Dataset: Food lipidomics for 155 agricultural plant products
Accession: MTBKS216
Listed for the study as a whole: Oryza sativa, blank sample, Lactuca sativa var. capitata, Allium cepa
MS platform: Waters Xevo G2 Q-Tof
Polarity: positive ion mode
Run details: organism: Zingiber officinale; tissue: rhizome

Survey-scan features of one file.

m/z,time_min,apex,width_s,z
920.314,7.41,6.4e2,6,-
921.304,7.41,6.1e2,5,1
782.579,7.41,4.9e2,8,-
384.288,7.41,3.7e2,7,-
199.174,7.42,5.9e2,4,-
692.502,7.42,5.1e2,3,-
1110.875,7.42,4.3e2,5,-
816.705,7.43,1.6e3,6,-
1153.847,7.43,8.4e2,5,-
1335.978,7.43,7.5e2,7,1
1183.945,7.43,7.3e2,4,-
1144.904,7.43,5.7e2,5,-
817.686,7.43,4.8e2,4,-
920.766,7.44,8.7e2,4,-
982.714,7.44,6.5e2,4,-
1146.854,7.44,5.1e2,5,1
1166.846,7.44,4.2e2,5,-
1446.046,7.44,4.1e2,6,-
392.288,7.44,4.0e2,11,-
933.761,7.45,1.9e3,5,-
691.508,7.45,1.0e3,7,-
894.774,7.45,9.6e2,4,-
575.506,7.45,8.2e2,8,-
1337.002,7.45,6.8e2,8,1
1139.851,7.45,5.3e2,3,-
897.701,7.45,4.7e2,3,-
1008.838,7.45,4.3e2,5,-
1166.897,7.45,3.8e2,7,1
935.796,7.46,9.8e2,5,-
1043.816,7.46,6.2e2,4,-
1182.872,7.46,4.2e2,3,-
1154.849,7.46,3.2e2,7,-
926.756,7.47,1.2e3,14,-
912.742,7.47,6.7e2,5,-
149.024,7.47,5.6e2,2,-
171.150,7.47,4.7e2,16,-
1129.917,7.47,4.7e2,2,-
1127.883,7.47,4.5e2,5,-
1008.816,7.47,3.3e2,3,-
1471.024,7.48,5.5e2,4,-
155.118,7.48,4.0e2,10,-
1094.863,7.49,1.1e3,8,-
936.775,7.49,6.2e2,2,-
1130.893,7.49,4.0e2,4,-
695.469,7.49,3.4e2,3,-
716.524,7.49,1.2e3,3,-
1143.886,7.49,8.8e2,2,-
895.756,7.49,8.1e2,5,-
1138.862,7.49,5.9e2,4,-
740.680,7.49,5.7e2,2,-
927.755,7.49,5.6e2,6,-
673.482,7.49,5.3e2,8,-
794.714,7.49,4.2e2,3,-
114.091,7.49,3.5e2,6,-
856.698,7.50,5.2e2,5,-
1124.872,7.50,4.8e2,5,-
170.131,7.50,8.5e2,8,-
1166.859,7.50,5.3e2,3,-
896.746,7.50,5.1e2,4,-
1154.889,7.50,3.6e2,5,-
830.697,7.51,6.6e2,5,-
1183.940,7.51,5.9e2,2,-
897.780,7.51,4.9e2,2,-
783.576,7.51,4.8e2,3,-
1200.942,7.51,4.5e2,3,-
1201.894,7.51,3.4e2,3,-
547.551,7.51,3.2e2,3,-
1143.916,7.52,7.9e2,3,-
1158.934,7.52,6.9e2,3,-
1123.883,7.52,4.8e2,4,-
1146.938,7.52,4.7e2,2,-
1140.865,7.52,4.6e2,3,-
937.737,7.52,4.5e2,3,-
718.539,7.52,3.4e2,3,-
829.706,7.52,1.5e3,4,1
1064.875,7.52,1.2e3,5,-
881.727,7.52,7.6e2,3,-
1152.854,7.52,5.8e2,7,1
1146.899,7.52,5.4e2,2,-
1066.882,7.52,4.9e2,3,-
692.518,7.52,4.4e2,5,-
1161.886,7.52,3.5e2,3,-
1121.867,7.52,1.2e3,5,-
536.445,7.52,6.7e2,3,-
149.020,7.52,5.2e2,2,-
1168.859,7.52,4.9e2,5,-
716.534,7.52,4.4e2,2,-
1367.021,7.52,3.8e2,2,-
1201.934,7.53,6.5e2,3,-
111.090,7.53,5.0e2,4,-
1091.033,7.53,3.5e2,3,-
896.735,7.53,3.3e2,2,-
1199.886,7.53,7.1e2,1,1
1144.910,7.53,7.1e2,3,-
397.381,7.53,6.4e2,3,-
1271.963,7.53,5.4e2,1,1
1147.929,7.53,5.4e2,4,-
1145.893,7.53,4.6e2,1,-
576.508,7.53,3.8e2,4,-
1468.036,7.53,3.3e2,5,-
